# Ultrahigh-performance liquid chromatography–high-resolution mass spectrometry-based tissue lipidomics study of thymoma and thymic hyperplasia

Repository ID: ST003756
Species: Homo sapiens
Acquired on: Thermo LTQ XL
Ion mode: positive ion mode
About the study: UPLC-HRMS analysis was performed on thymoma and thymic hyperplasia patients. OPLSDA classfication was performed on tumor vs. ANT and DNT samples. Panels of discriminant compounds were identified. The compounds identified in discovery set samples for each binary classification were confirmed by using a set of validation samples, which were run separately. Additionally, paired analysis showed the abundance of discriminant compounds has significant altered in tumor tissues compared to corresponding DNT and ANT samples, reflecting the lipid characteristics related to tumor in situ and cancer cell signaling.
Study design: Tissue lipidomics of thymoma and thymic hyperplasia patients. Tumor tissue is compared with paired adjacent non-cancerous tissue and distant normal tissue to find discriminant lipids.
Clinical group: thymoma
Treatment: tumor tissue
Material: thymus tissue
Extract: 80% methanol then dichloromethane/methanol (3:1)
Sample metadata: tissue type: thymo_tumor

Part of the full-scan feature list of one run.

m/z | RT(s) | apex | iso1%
668.632 | 1037 | 9.8e3 | -
100.761 | 1037 | 8.6e3 | -
859.771 | 1037 | 8.6e3 | -
946.840 | 1037 | 8.6e3 | -
198.697 | 1037 | 7.2e3 | -
134.986 | 1037 | 6.1e3 | -
933.786 | 1037 | 5.8e3 | -
910.817 | 1037 | 5.4e3 | -
750.541 | 1038 | 6.2e4 | 42
858.789 | 1038 | 3.4e4 | 46
902.759 | 1038 | 2.3e4 | -
369.350 | 1038 | 1.1e4 | -
315.363 | 1038 | 6.7e3 | -
196.812 | 1039 | 2.1e4 | -
832.774 | 1039 | 1.6e4 | 51
572.253 | 1039 | 9.3e3 | -
981.864 | 1039 | 9.2e3 | -
618.103 | 1039 | 7.2e3 | -
886.819 | 1040 | 1.3e4 | 34
829.724 | 1040 | 8.5e3 | -
1128.926 | 1040 | 7.0e3 | -
808.773 | 1041 | 7.3e3 | -
868.822 | 1041 | 6.9e3 | -
746.678 | 1042 | 4.5e4 | 48
860.804 | 1042 | 1.6e4 | 55
982.877 | 1042 | 1.2e4 | 77
980.860 | 1042 | 1.1e4 | -
916.830 | 1043 | 8.5e4 | 58
954.845 | 1043 | 6.2e4 | -
116.143 | 1043 | 5.9e4 | -
834.788 | 1043 | 1.2e4 | 61
944.860 | 1044 | 2.2e4 | 78
478.290 | 1044 | 9.3e3 | -
869.753 | 1044 | 7.3e3 | -
895.768 | 1044 | 6.0e3 | -
772.694 | 1045 | 1.0e4 | 75
504.305 | 1046 | 8.0e3 | -
738.540 | 1046 | 6.1e3 | -
857.754 | 1047 | 2.2e4 | 48
873.727 | 1047 | 6.2e3 | 66
102.128 | 1048 | 9.0e3 | -
121.120 | 1048 | 7.8e3 | -
526.291 | 1049 | 2.9e4 | -
776.556 | 1049 | 1.2e4 | 35
984.892 | 1050 | 1.1e4 | 56
935.799 | 1050 | 7.6e3 | 67
1180.956 | 1050 | 7.1e3 | 68
880.858 | 1050 | 5.7e3 | -
103.429 | 1051 | 3.8e4 | -
103.540 | 1051 | 2.1e4 | -
103.653 | 1052 | 6.9e4 | -
909.784 | 1052 | 4.7e4 | 47
103.764 | 1052 | 3.9e4 | -
925.758 | 1052 | 1.4e4 | 52
226.211 | 1052 | 6.3e3 | -
522.353 | 1052 | 5.6e3 | -
100.762 | 1053 | 7.7e4 | -
1104.926 | 1053 | 3.5e4 | 69
496.338 | 1053 | 1.8e4 | 30
1130.941 | 1053 | 1.3e4 | 68
196.814 | 1053 | 1.3e4 | -
778.573 | 1053 | 1.0e4 | 29
429.235 | 1053 | 5.8e3 | -
883.770 | 1054 | 2.5e4 | 53
904.874 | 1054 | 1.9e4 | 59
905.864 | 1054 | 1.8e4 | -
905.799 | 1054 | 1.4e4 | 45
860.804 | 1054 | 1.3e4 | -
879.788 | 1054 | 9.7e3 | -
899.743 | 1054 | 8.1e3 | 66
932.829 | 1054 | 6.9e3 | 45
794.771 | 1054 | 5.5e3 | -
888.835 | 1057 | 8.4e3 | 56
480.307 | 1058 | 8.6e4 | 12
702.541 | 1058 | 3.9e4 | 37
862.819 | 1058 | 1.2e4 | 67
141.113 | 1058 | 8.2e3 | -
836.804 | 1059 | 1.0e4 | 60
196.809 | 1059 | 7.5e3 | -
728.555 | 1059 | 7.4e3 | 65
774.709 | 1059 | 6.2e3 | 40
892.831 | 1060 | 6.6e4 | 51
918.845 | 1060 | 4.1e4 | 50
866.815 | 1060 | 2.8e4 | -
920.861 | 1060 | 2.7e4 | 53
946.876 | 1060 | 1.9e4 | 59
890.850 | 1060 | 5.9e3 | -
100.986 | 1062 | 1.5e4 | -
885.785 | 1062 | 1.4e4 | 50
101.098 | 1063 | 5.4e3 | -
530.322 | 1065 | 1.5e4 | -
780.587 | 1065 | 6.7e3 | 50
958.876 | 1066 | 3.5e4 | -
103.653 | 1066 | 1.0e4 | -
116.143 | 1067 | 7.0e4 | -
960.893 | 1067 | 6.8e4 | 60
986.908 | 1067 | 1.4e4 | 65
100.762 | 1068 | 3.1e4 | -
100.874 | 1068 | 1.6e4 | -
103.877 | 1068 | 1.5e4 | -
911.800 | 1068 | 1.0e4 | 90
908.883 | 1069 | 5.8e3 | -
937.884 | 1069 | 5.6e3 | -
480.306 | 1071 | 7.5e3 | -
504.511 | 1072 | 6.7e3 | 29
864.834 | 1074 | 6.0e3 | -
